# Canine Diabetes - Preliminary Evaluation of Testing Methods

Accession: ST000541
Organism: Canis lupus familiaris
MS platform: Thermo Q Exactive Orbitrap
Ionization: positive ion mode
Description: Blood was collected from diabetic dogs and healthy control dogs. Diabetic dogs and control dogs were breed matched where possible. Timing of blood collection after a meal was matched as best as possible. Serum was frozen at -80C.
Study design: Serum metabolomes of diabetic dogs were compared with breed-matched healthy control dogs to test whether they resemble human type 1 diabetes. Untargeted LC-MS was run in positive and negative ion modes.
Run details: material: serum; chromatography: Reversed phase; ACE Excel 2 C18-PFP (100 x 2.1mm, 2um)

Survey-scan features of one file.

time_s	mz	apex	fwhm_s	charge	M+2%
840	302.6479	2.9e5	3	-	-
841	89.5066	1.3e6	1	-	-
841	91.0083	3.2e5	4	-	-
843	89.0081	6.6e5	5	-	-
845	304.1533	5.0e5	4	2	-
845	324.6667	3.9e5	3	-	-
845	325.6644	1.9e5	3	-	-
845	532.3361	2.5e5	3	1	-
845	81.5204	1.1e6	1	-	-
845	92.5031	2.9e5	3	-	-
845	303.1527	2.2e5	4	2	-
847	81.5204	1.1e6	1	-	-
847	366.3204	3.8e5	3	1	-
847	249.1841	1.2e6	2	1	-
847	283.2623	2.8e5	3	1	-
847	371.2760	1.9e5	3	1	-
848	81.5204	1.2e6	3	-	-
848	92.5031	2.9e5	4	-	-
848	116.5239	2.9e5	41	-	-
848	233.1893	3.4e5	2	1	-
848	111.0509	2.5e5	11	-	-
849	91.0084	3.1e5	9	-	-
849	363.2186	3.2e5	3	1	-
850	89.0081	6.2e5	1	-	-
850	110.9887	2.8e5	16	-	-
851	89.5066	1.3e6	4	-	-
851	277.1789	1.1e6	2	1	-
851	161.0956	1.9e5	2	-	-
851	322.2941	4.4e5	3	1	-
851	327.2494	4.3e5	3	1	-
851	203.1060	4.2e5	2	1	-
851	322.2365	3.0e5	3	1	-
851	305.2674	2.5e5	3	-	-
852	372.3096	2.8e5	3	-	-
852	185.9891	1.9e5	51	-	-
852	228.2679	2.1e5	4	1	-
852	140.9954	2.0e5	50	-	-
853	91.0082	3.0e5	1	-	-
853	536.3697	2.4e5	5	1	-
853	213.1842	2.3e5	3	1	-
853	89.5065	1.2e6	1	-	-
853	81.5204	1.0e6	2	-	-
854	181.9878	4.1e5	51	-	-
854	594.3748	2.2e5	10	-	-
854	188.9779	2.0e5	50	-	-
854	81.5204	1.1e6	2	-	-
854	89.0081	6.2e5	3	-	-
854	111.0529	2.4e5	3	-	-
855	283.2622	2.1e5	3	1	-
855	70.9910	1.9e5	3	-	-
855	156.9903	3.7e5	63	-	-
855	91.0083	3.3e5	4	-	-
855	143.9583	1.8e5	51	-	-
855	110.9892	2.8e5	9	-	-
856	74.0600	2.8e5	54	-	-
856	89.0081	6.9e5	2	-	-
856	482.3230	1.3e6	2	1	5
856	297.2415	4.1e5	2	1	-
856	89.5066	1.2e6	3	-	-
857	251.1997	6.1e5	3	1	-
857	283.2235	2.9e5	3	1	-
857	261.2416	2.3e5	3	1	-
857	114.0163	9.4e5	61	-	-
857	89.0080	6.4e5	1	-	-
858	89.5066	1.3e6	3	-	-
858	98.0135	1.2e6	62	-	-
858	81.5203	1.0e6	2	-	-
858	219.1736	6.1e5	2	1	-
858	113.5179	4.2e5	62	-	-
858	284.9099	2.4e5	46	-	-
858	94.0451	2.8e5	17	-	-
859	100.5099	8.4e5	61	-	-
859	89.0080	6.6e5	2	-	-
859	134.5295	2.4e5	51	-	-
859	291.2285	2.0e5	2	1	-
859	70.9909	1.9e5	4	-	-
860	269.2466	3.1e5	3	1	-
860	81.5204	9.2e5	2	-	-
860	110.9896	2.9e5	9	-	-
860	301.2727	2.7e5	2	1	-
860	91.0084	3.3e5	6	-	-
860	283.2622	8.1e5	3	1	-
860	133.0327	6.6e5	53	-	-
860	89.0081	6.2e5	3	-	-
861	111.0507	2.8e5	26	-	-
862	544.0845	1.9e5	3	1	46
863	89.0081	6.5e5	5	-	-
863	301.2153	2.7e5	2	-	-
864	89.5066	1.2e6	2	-	-
864	81.5204	7.7e5	3	-	-
864	91.0083	3.5e5	1	-	-
865	91.0084	3.7e5	7	-	-
865	414.3202	2.4e5	5	1	-
866	92.5031	2.4e5	1	-	-
866	311.6632	7.2e5	4	-	-
866	81.5204	6.4e5	2	-	-
866	312.6611	3.1e5	5	-	-
866	547.3550	4.6e5	4	1	-
867	194.0959	2.5e5	2	-	-
867	210.1273	1.3e6	2	1	-
867	89.5066	9.5e5	2	-	-
867	283.2623	4.8e5	2	1	-
867	209.1193	4.0e5	2	-	-
867	309.6637	3.6e5	3	-	-
867	312.1595	8.2e5	4	1	6
867	310.1617	6.0e5	5	-	-
867	302.1752	4.2e5	4	2	-
868	184.0731	2.3e5	5	-	-
868	111.0380	6.8e5	6	-	-
868	92.5031	2.5e5	1	-	-
868	81.5204	6.6e5	2	-	-
868	504.3048	3.0e5	3	1	-
869	290.1376	4.1e5	3	2	-
869	310.6502	9.8e5	3	-	-
869	311.6487	3.7e5	3	-	-
869	297.2414	1.8e5	3	1	-
869	289.1376	2.0e5	3	-	-
869	89.0081	5.4e5	4	-	-
870	167.0334	2.9e5	2	-	-
870	375.2494	2.0e5	5	1	-
870	149.0230	3.1e5	2	-	-
870	352.2895	2.2e5	41	-	-
870	370.2940	2.6e5	4	-	-
870	307.1894	5.4e5	2	1	-
870	165.1131	2.4e5	51	-	-
870	89.5066	1.1e6	5	-	-
870	140.0679	3.9e5	12	-	-
871	89.0081	6.2e5	1	-	-
871	277.1791	8.4e5	2	1	-
871	92.5031	2.8e5	3	-	-
872	398.3254	4.8e5	8	-	-
872	262.1430	3.9e5	2	1	-
872	81.5204	8.0e5	2	-	-
872	92.5031	2.7e5	4	-	-
872	70.9910	2.0e5	14	-	-
873	365.1346	5.6e5	6	1	-
873	91.0083	3.4e5	2	-	-
873	118.0279	2.7e5	50	-	-
873	89.5066	1.0e6	2	-	-
873	81.5204	7.2e5	2	-	-
873	90.5043	3.7e5	51	-	-
873	89.0081	5.3e5	1	-	-
874	221.1530	2.3e5	2	1	-
874	283.2623	3.7e5	2	1	-
874	90.5258	6.3e5	2	-	-
875	343.1530	2.9e5	6	1	-
875	89.5066	8.0e5	2	-	-
875	163.0749	4.8e5	6	-	-
875	438.3781	4.8e5	7	1	-
876	89.0080	4.0e5	2	-	-
876	111.0385	8.5e5	12	-	-
876	281.6613	3.4e5	8	2	-
877	506.3553	2.8e5	1	-	-
877	302.1750	7.3e5	8	-	-
877	312.6601	4.2e5	11	-	-
877	543.3433	3.2e5	5	-	-
878	321.6664	3.5e5	6	1	-
878	322.1635	2.0e5	5	2	-
878	333.1739	6.7e5	8	2	-
878	550.8276	2.2e5	5	-	-
878	552.8313	1.3e6	5	-	-
878	310.6631	5.4e5	7	-	-
878	330.6750	3.0e5	7	-	-
878	814.0111	4.7e5	4	2	-
878	551.3313	4.4e5	5	2	-
878	321.1646	9.7e5	5	-	-
878	84.0574	2.8e5	5	-	-
878	330.1753	2.0e5	7	-	-
879	320.6681	7.2e5	5	-	-
879	553.8282	6.3e5	5	2	-
879	548.3555	4.1e5	5	-	-
879	424.3620	2.4e5	3	-	-
879	543.8471	1.9e5	5	-	-
879	332.1760	1.4e6	8	-	-
879	121.0230	3.6e5	8	-	-
879	120.0253	8.6e5	8	-	-
880	309.6625	7.6e5	9	-	-
880	89.5065	6.1e5	1	-	-
880	90.5257	3.4e5	1	-	-
880	81.5203	2.8e5	1	-	-
880	302.6769	2.5e5	8	-	-
880	312.1589	1.2e6	11	1	-
880	89.0080	3.2e5	2	-	-
881	104.1067	1.2e6	9	-	-
881	482.4027	4.1e5	6	-	-
881	89.0080	3.6e5	1	-	-
881	81.5203	3.6e5	2	-	-
882	110.0229	3.0e5	3	-	-
882	110.9900	2.0e5	4	-	-
883	313.1423	4.7e5	2	1	-
883	92.5031	2.3e5	3	-	-
883	111.0509	2.2e5	5	-	-
883	205.0854	1.1e6	2	1	-
883	209.0689	2.8e5	2	2	-
883	89.0080	4.3e5	1	-	-
883	229.5821	4.5e5	2	2	-
884	91.0083	2.7e5	4	-	-
884	467.3312	2.0e5	3	-	-
884	385.2914	2.4e5	3	1	-
884	380.3356	4.6e5	2	1	-
884	550.3849	1.3e6	4	1	7
884	466.3281	9.1e5	3	-	-
884	228.2314	2.8e5	5	-	-
885	81.5203	4.5e5	3	-	-
885	89.0080	5.1e5	2	-	-
885	91.0083	3.5e5	2	-	-
885	92.5031	2.6e5	4	-	-
885	90.5258	5.2e5	5	-	-
885	443.3332	3.5e5	7	-	-
885	89.5065	8.4e5	6	-	-
885	256.2990	3.4e5	10	1	-
886	438.3778	7.7e5	6	-	-
886	89.0080	5.0e5	1	-	-
886	439.3805	1.8e5	6	-	-
887	704.5757	2.0e5	74	-	-
887	89.0080	5.1e5	1	-	-
888	81.5203	4.6e5	5	-	-
888	90.5258	5.2e5	10	-	-
888	102.5354	3.5e5	35	-	-
888	89.5065	8.6e5	1	-	-
888	89.0080	5.3e5	2	-	-
888	140.0678	2.9e5	11	-	-
888	336.3095	5.6e5	2	1	-
888	319.2830	2.9e5	2	1	-
889	445.1188	6.5e5	3	1	29
889	463.1294	6.2e5	2	1	31
889	223.0625	2.1e5	3	-	-
889	190.0708	1.9e5	2	-	-
889	480.1560	5.6e5	2	1	31
889	485.1114	4.9e5	2	1	30
889	341.2651	3.9e5	3	-	-
889	172.1328	2.3e5	2	-	-
890	170.1171	2.2e5	2	-	-
890	89.5065	8.3e5	2	-	-
890	286.3095	3.7e5	4	1	-
890	91.0084	3.3e5	5	-	-
890	92.5031	3.1e5	5	-	-
890	111.0534	2.2e5	3	-	-
891	394.3515	1.1e6	7	1	4
891	89.0080	5.7e5	3	-	-
891	399.3068	5.6e5	6	1	-
891	81.5204	5.3e5	5	-	-
891	377.3248	3.5e5	7	1	-
891	70.9909	1.8e5	3	-	-
893	638.4012	9.4e5	3	1	9
893	89.5065	8.9e5	2	-	-
894	110.9898	2.8e5	10	-	-
894	343.2844	3.4e5	61	-	-
894	70.9909	1.8e5	2	-	-
894	89.5065	8.4e5	2	-	-
894	89.0080	5.1e5	3	-	-
894	91.0084	3.5e5	4	-	-
894	92.5031	2.8e5	3	-	-
894	111.0530	2.2e5	1	-	-
895	71.0852	2.0e5	1	-	-
895	81.5203	4.3e5	1	-	-
895	84.0574	2.0e5	1	-	-
895	89.0080	5.6e5	3	-	-
895	275.2572	2.1e5	3	1	-
896	89.5065	9.3e5	2	-	-
896	304.2984	4.4e5	3	1	-
896	355.2805	5.9e5	8	-	-
896	71.0853	4.0e5	2	-	-
896	74.0600	3.1e5	29	-	-
896	350.3254	8.1e5	8	1	-
896	703.5728	4.1e5	146	-	-
896	333.2983	3.9e5	6	1	-
896	92.5030	2.6e5	1	-	-
896	574.5750	2.5e5	3	1	-
896	120.0253	9.3e5	6	-	-
896	121.0230	3.6e5	6	-	-
897	242.6777	2.0e5	3	-	-
897	111.0385	7.7e5	9	-	-
897	81.5203	3.8e5	2	-	-
897	71.0853	3.1e5	1	-	-
897	109.0224	6.4e5	29	-	-
897	299.2561	3.0e5	3	-	-
897	110.9881	2.9e5	8	-	-
898	81.5203	4.0e5	1	-	-
898	343.7865	1.9e5	33	-	-
898	89.5065	9.2e5	6	-	-
898	91.0083	3.9e5	3	-	-
898	71.0852	2.6e5	1	-	-
898	108.5176	2.3e5	13	-	-
899	510.3906	4.4e5	8	1	-
899	111.0504	2.9e5	18	-	-
899	89.0080	5.4e5	2	-	-
899	92.5030	2.9e5	3	-	-
899	70.9910	1.9e5	2	-	-
899	91.0083	3.4e5	2	-	-
900	438.3772	2.3e5	6	-	-
900	383.3290	2.2e5	3	1	-
900	81.5203	4.1e5	1	-	-
901	81.5204	4.0e5	2	-	-
902	111.1164	4.2e5	2	-	-
902	89.0081	5.7e5	2	-	-
902	172.1328	5.0e5	2	1	-
902	188.1274	2.0e5	2	-	-
902	199.1687	8.3e5	3	1	-
902	212.1428	2.5e5	2	-	-
902	70.9909	2.0e5	5	-	-
902	289.2726	1.8e5	5	-	-
902	89.0080	5.1e5	1	-	-
902	110.9895	3.1e5	6	-	-
903	403.2314	1.8e5	2	1	-
903	90.5258	4.5e5	59	-	-
903	311.2542	1.9e5	5	1	-
903	85.0760	7.1e5	2	-	-
903	111.0526	2.7e5	1	-	-
904	89.5065	8.6e5	1	-	-
904	352.2894	2.2e5	57	-	-
905	81.5203	3.7e5	4	-	-
905	299.2569	2.1e5	3	1	-
905	89.0081	5.5e5	8	-	-
906	91.0084	3.6e5	7	-	-
906	110.9891	2.8e5	4	-	-
906	85.0759	4.0e5	2	-	-
907	371.1816	4.0e5	3	1	-
907	349.1997	3.0e5	2	1	-
907	149.0229	2.2e5	3	-	-
908	300.2887	4.6e5	2	1	-
909	92.5031	2.9e5	10	-	-
909	70.9910	1.9e5	3	-	-
909	89.5065	7.3e5	2	-	-
909	642.0823	5.8e5	2	1	38
909	91.0083	3.4e5	3	-	-
910	650.4376	4.4e5	9	-	-
910	89.5065	8.2e5	1	-	-
910	92.5031	2.8e5	1	-	-
911	280.2626	7.6e5	3	-	-
911	109.0225	4.6e5	12	-	-
911	85.0760	3.6e5	1	-	-
911	70.9910	1.9e5	7	-	-
912	443.2393	4.8e5	2	1	-
912	125.0959	4.8e5	3	-	-
912	438.2840	2.4e5	2	1	-
912	279.1582	2.0e5	5	1	-
912	85.0759	2.6e5	1	-	-
913	81.5204	3.8e5	6	-	-
913	91.0083	3.6e5	3	-	-
913	539.3889	3.5e5	5	-	-
914	538.3854	1.1e6	6	-	-
914	407.2780	6.4e5	2	1	2
914	149.0228	2.2e5	5	-	-
914	429.2601	5.3e5	2	1	-
915	783.5712	3.2e5	106	-	-
915	89.0081	4.6e5	1	-	-
915	85.0760	8.6e5	1	-	-
915	91.0083	4.2e5	4	-	-
915	81.5204	3.5e5	2	-	-
915	103.0864	2.0e5	1	-	-
917	356.3511	2.5e5	3	1	-
917	85.0760	6.9e5	1	-	-
917	89.0081	4.7e5	1	-	-
917	81.5204	3.5e5	10	-	-
917	355.2827	2.5e5	3	1	-
917	89.5066	7.0e5	2	-	-
918	89.5065	7.9e5	1	-	-
918	91.0082	3.1e5	1	-	-
919	782.5674	6.3e5	120	-	-
919	303.2309	2.4e5	2	1	-
920	89.0081	4.8e5	3	-	-
920	92.5031	3.1e5	9	-	-
921	622.4064	8.8e5	10	1	9
921	89.0081	4.5e5	2	-	-
922	356.3511	2.5e5	3	1	-
922	338.3406	1.9e5	3	1	-
922	91.0082	3.3e5	1	-	-
922	89.5066	7.1e5	3	-	-
922	85.0760	1.1e6	1	-	-
922	226.1584	4.4e5	2	1	-
922	109.0225	4.2e5	1	-	-
922	103.0864	2.3e5	1	-	-
922	113.0704	2.2e5	1	-	-
923	89.0081	4.6e5	1	-	-
923	70.9910	1.9e5	4	-	-
923	109.0225	4.1e5	4	-	-
924	89.5066	7.4e5	5	-	-
925	70.9910	2.0e5	7	-	-
925	85.0760	3.9e5	2	-	-
926	678.4323	2.8e5	5	1	12
926	92.5031	2.9e5	5	-	-
926	251.1997	4.9e5	2	1	-
927	89.0081	4.8e5	4	-	-
927	110.9891	3.1e5	25	-	-
927	81.5203	3.1e5	3	-	-
927	91.0083	3.6e5	6	-	-
928	85.0759	4.1e5	1	-	-
928	429.2599	2.9e5	3	1	-
929	89.5065	6.6e5	2	-	-
929	85.0760	9.1e5	1	-	-
929	403.0466	7.8e5	2	2	-
930	404.0448	5.9e5	2	2	-
930	405.0436	2.0e5	2	1	-
930	89.0080	4.6e5	4	-	-
930	256.2990	3.3e5	6	-	-
930	81.5203	2.9e5	2	-	-
931	89.5065	7.0e5	1	-	-
931	81.5203	2.8e5	1	-	-
932	89.5065	6.7e5	2	-	-
